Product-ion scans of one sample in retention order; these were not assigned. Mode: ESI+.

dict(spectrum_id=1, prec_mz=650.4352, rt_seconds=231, msms=[(650.4325, 100.0), (633.3945, 18.4), (89.0608, 12.1), (634.3934, 12.0), (288.9849, 9.6), (131.1068, 9.3), (309.9451, 8.4), (499.3186, 7.9), (439.1299, 7.6), (283.1023, 6.7)])

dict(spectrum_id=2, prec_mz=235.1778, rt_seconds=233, msms=[(235.1807, 100.0), (86.0963, 22.5), (217.1087, 5.4), (199.1087, 3.3)])

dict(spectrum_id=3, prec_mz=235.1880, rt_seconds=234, msms=[(86.0974, 100.0), (201.9149, 27.2)])

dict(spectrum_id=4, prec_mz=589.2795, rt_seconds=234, msms=[(589.2852, 100.0), (463.2104, 10.0), (195.0979, 9.3), (319.0658, 9.3), (221.1387, 8.8), (558.0250, 7.5), (257.1020, 7.3), (438.2225, 7.3), (527.1464, 6.8), (325.1654, 6.4)])

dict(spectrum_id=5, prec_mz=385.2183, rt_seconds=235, msms=[(385.2179, 100.0), (383.2776, 11.1), (313.1286, 10.5), (383.2152, 10.5), (383.3220, 8.9), (163.1141, 8.6), (347.1802, 8.4), (367.2675, 8.1), (161.1010, 7.6), (117.0876, 7.0)])

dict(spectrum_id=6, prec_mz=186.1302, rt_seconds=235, msms=[(163.1148, 100.0), (186.1291, 50.6), (181.1239, 37.2), (164.1190, 30.7), (127.0915, 13.9), (167.1044, 13.9), (183.1282, 13.2), (145.1081, 12.6), (125.9886, 12.4), (99.0661, 12.0)])

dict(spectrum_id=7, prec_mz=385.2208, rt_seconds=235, msms=[(385.2184, 100.0), (175.1074, 12.8), (197.0710, 10.8), (316.9519, 10.8), (209.9099, 9.3), (276.1346, 9.1), (262.9743, 8.8), (221.1391, 8.1), (275.1369, 7.8), (383.3259, 7.8)])

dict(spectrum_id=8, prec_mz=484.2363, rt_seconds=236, msms=[(117.0934, 100.0), (245.1016, 78.2), (379.1988, 76.2), (333.1205, 38.2), (102.0691, 25.6), (425.1165, 19.4), (345.1909, 19.1), (255.0469, 18.8), (246.1072, 18.5), (450.1879, 17.4)])

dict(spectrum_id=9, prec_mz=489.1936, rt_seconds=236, msms=[(401.1776, 100.0), (489.1947, 62.4), (402.1851, 24.2), (133.0836, 21.8), (89.0602, 17.2), (267.0804, 15.7), (403.1866, 11.7), (452.9990, 11.4), (235.0593, 9.6), (157.0793, 9.3)])

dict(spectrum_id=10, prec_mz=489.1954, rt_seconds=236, msms=[(401.1800, 100.0), (489.1915, 49.5), (402.1779, 15.4), (209.0284, 9.6), (219.1237, 7.9), (147.0468, 7.5), (294.0787, 7.4), (487.2321, 6.8), (275.0694, 6.3), (389.9774, 5.7)])

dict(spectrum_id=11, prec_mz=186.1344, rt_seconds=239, msms=[(163.1145, 100.0), (181.1252, 32.0), (145.1035, 15.0), (164.1160, 11.9), (182.1208, 8.8), (127.0973, 6.4), (97.0457, 6.1), (99.0589, 4.9), (168.1100, 4.0), (135.9681, 3.5)])

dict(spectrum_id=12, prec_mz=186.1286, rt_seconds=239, msms=[(186.1306, 100.0), (163.1156, 88.3), (181.1264, 42.5), (145.1047, 24.2), (164.1168, 19.7), (99.0623, 6.6), (107.0510, 5.6), (161.1033, 5.1), (169.0768, 5.1), (177.0198, 4.9)])

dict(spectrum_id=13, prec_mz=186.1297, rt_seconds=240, msms=[(163.1148, 100.0), (186.1300, 71.2), (181.1272, 40.0), (164.1131, 14.9), (182.1286, 11.7), (145.1075, 11.6), (162.1095, 5.5), (168.0654, 5.0), (95.0201, 4.1), (107.0499, 4.1)])

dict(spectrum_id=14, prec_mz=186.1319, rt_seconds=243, msms=[(186.1301, 100.0), (163.1127, 85.4), (181.1245, 23.1), (182.1243, 17.9), (127.0899, 11.3), (78.0059, 10.0), (146.1056, 8.5), (145.1047, 7.0), (121.0635, 4.3)])

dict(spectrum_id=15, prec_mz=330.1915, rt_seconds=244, msms=[(201.0478, 100.0), (223.0950, 85.3), (179.0719, 58.7), (313.1664, 27.2), (121.0953, 21.5), (307.2312, 19.8), (166.0748, 19.5), (307.1997, 18.5), (271.1566, 17.8), (137.0661, 17.4)])

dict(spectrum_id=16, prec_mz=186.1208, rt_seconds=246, msms=[(163.1162, 100.0), (181.1245, 32.5), (164.1194, 24.5), (127.0950, 22.8), (116.0087, 14.8), (169.1582, 11.4), (173.0372, 7.5), (144.9988, 7.3), (117.9787, 6.0), (182.1253, 4.9)])

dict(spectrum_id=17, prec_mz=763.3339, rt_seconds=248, msms=[(763.3336, 100.0), (571.1243, 11.6), (270.9843, 9.4), (218.0296, 8.9), (622.0208, 8.9), (467.2135, 8.7), (235.1118, 8.4), (759.4232, 7.2), (517.2244, 7.0), (281.0850, 6.8)])

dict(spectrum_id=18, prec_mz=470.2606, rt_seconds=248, msms=[(319.1404, 100.0), (291.1454, 73.8), (117.0893, 66.7), (157.0472, 65.2), (135.1008, 39.3), (453.2303, 36.3), (245.1061, 34.5), (201.0735, 33.0), (158.0520, 25.2), (320.1386, 20.2)])

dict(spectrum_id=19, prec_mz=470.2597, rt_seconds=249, msms=[(319.1384, 100.0), (291.1426, 67.4), (453.2298, 64.8), (157.0504, 58.2), (117.0914, 53.6), (470.2591, 30.7), (183.0290, 26.9), (135.1010, 26.0), (320.1420, 20.6), (211.0566, 14.8)])

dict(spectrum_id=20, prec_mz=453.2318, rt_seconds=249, msms=[(117.0938, 100.0), (291.1462, 83.4), (157.0545, 68.8), (319.1429, 37.3), (245.0988, 35.5), (301.1321, 22.9), (135.1052, 20.2), (131.0694, 18.9), (134.0487, 16.4), (201.0825, 15.6)])

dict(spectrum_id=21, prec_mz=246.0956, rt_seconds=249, msms=[(211.0720, 100.0), (205.0088, 88.9), (211.1264, 71.6), (137.0659, 60.5), (191.0533, 60.5)])

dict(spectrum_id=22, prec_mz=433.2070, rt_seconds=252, msms=[(433.2116, 100.0), (173.0824, 19.8), (217.1095, 12.6), (155.0715, 9.1), (111.0500, 6.1), (261.1323, 5.9), (174.0837, 5.4), (246.0526, 5.2), (198.1335, 4.8), (389.1836, 4.8)])

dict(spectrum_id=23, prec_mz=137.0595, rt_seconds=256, msms=[(137.0574, 100.0), (122.0385, 9.6)])

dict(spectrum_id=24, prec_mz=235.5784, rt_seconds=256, msms=[(86.0966, 100.0), (215.0632, 18.1), (233.0386, 5.9)])

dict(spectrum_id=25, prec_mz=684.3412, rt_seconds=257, msms=[(217.1034, 100.0), (433.2080, 93.9), (173.0807, 66.6), (261.1322, 66.6), (684.3345, 60.1), (649.3052, 48.3), (434.2049, 24.7), (605.2913, 20.8), (667.3198, 20.6), (323.1612, 18.9)])

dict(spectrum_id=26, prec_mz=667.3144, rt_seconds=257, msms=[(217.1073, 100.0), (433.2104, 92.0), (649.2977, 72.2), (173.0792, 68.9), (261.1403, 44.2), (561.2523, 30.1), (395.1512, 29.1), (389.1846, 26.0), (650.2942, 24.9), (434.2117, 24.2)])

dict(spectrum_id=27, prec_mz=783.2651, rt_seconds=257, msms=[(429.1198, 100.0), (411.1160, 58.3), (783.2677, 50.0), (257.0517, 30.8), (393.0987, 28.1), (275.0578, 23.6), (293.0686, 20.2), (430.1261, 18.2), (395.1477, 16.9), (412.1182, 14.2)])

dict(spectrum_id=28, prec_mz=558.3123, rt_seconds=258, msms=[(117.0919, 100.0), (379.1986, 91.8), (245.0993, 86.4), (558.3109, 55.3), (123.0425, 21.3), (175.1318, 20.1), (380.2114, 18.3), (155.0350, 18.0), (118.0956, 17.3), (395.1452, 15.2)])

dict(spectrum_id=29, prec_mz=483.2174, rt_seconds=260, msms=[(483.2179, 100.0), (293.0698, 13.1), (267.0361, 12.7), (165.0210, 12.0), (481.1518, 12.0), (165.0908, 11.8), (225.1093, 10.5), (289.1055, 10.2), (285.1074, 10.0), (445.2630, 9.5)])

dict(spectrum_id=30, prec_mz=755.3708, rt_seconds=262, msms=[(433.2046, 100.0), (217.1085, 62.2), (323.1648, 30.7), (173.0811, 23.3), (649.3120, 14.6), (389.1765, 13.5), (434.1979, 13.0), (263.1508, 12.8), (325.1757, 12.3), (336.2384, 11.3)])

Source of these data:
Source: Homo sapiens
Acquired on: maXis
Preparation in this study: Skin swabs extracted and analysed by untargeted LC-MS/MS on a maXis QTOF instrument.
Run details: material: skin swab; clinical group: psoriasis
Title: Skin psoriasis molecular cartography study - full data - Subject 1-22
